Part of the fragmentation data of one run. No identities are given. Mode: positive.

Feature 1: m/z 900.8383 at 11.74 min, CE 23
354.3367 2
380.3520 4
599.5029 3
600.5058 6
601.5131 12
602.5217 14
603.5251 15
618.5812 100
619.5842 4
644.5968 42

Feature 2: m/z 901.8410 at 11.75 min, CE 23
380.3523 3
381.3558 3
601.5099 6
602.5165 10
603.5250 10
604.5287 7
618.5810 45
619.5842 100
644.5959 18
645.5997 45

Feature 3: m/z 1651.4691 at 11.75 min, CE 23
188.0872 46
208.5683 46
247.8306 50
455.5504 51
462.7327 44
523.4733 100
575.5032 85
599.5051 90
841.3115 47
1100.3234 56

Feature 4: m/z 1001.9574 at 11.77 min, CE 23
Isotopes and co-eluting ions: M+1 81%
380.3529 3
618.5817 100
619.5854 5
644.5972 52
645.6021 3

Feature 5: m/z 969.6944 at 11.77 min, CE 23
102.1278 1
643.4681 1
723.1031 1
969.6940 100

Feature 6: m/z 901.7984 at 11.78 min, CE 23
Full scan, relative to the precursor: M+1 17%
600.5064 33
601.5109 64
602.5182 87
603.5251 100
604.5283 76
618.5814 47
619.5846 84
644.5976 22
645.6003 49
884.7691 10

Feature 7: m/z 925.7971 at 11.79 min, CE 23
200.9621 10
358.9821 10
643.5850 14
644.5984 100
809.1008 12
894.7097 11

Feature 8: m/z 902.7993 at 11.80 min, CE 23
600.5064 17
601.5109 55
602.5157 81
603.5234 100
604.5284 97
605.5314 57
619.5848 24
620.5882 27
621.4847 23
623.5001 37

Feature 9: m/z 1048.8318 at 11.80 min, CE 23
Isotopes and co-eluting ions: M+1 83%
168.1747 53
202.0593 40
223.0650 36
299.0620 35
354.2029 27
355.0703 100
356.0688 33
371.1030 32
903.7417 44
905.7437 35

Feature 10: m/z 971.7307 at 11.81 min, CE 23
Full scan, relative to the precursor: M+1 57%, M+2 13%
903.7408 100
904.7446 8

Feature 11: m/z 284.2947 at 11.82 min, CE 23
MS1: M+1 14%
284.2946 100

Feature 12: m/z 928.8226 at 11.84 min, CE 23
380.3518 3
381.3560 4
599.5037 3
601.5198 3
644.5971 25
645.6003 97
646.6036 100

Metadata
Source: Homo sapiens
Mass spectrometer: Thermo Orbitrap Exploris 240
Study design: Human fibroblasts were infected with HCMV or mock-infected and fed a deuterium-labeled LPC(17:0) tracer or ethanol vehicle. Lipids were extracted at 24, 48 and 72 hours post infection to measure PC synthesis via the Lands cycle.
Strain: HFF-hTERT fibroblasts
Treatment: HCMV infection (TB40/E-GFP)
Material: cultured fibroblast cells
Time: 72 hours post infection
Dataset: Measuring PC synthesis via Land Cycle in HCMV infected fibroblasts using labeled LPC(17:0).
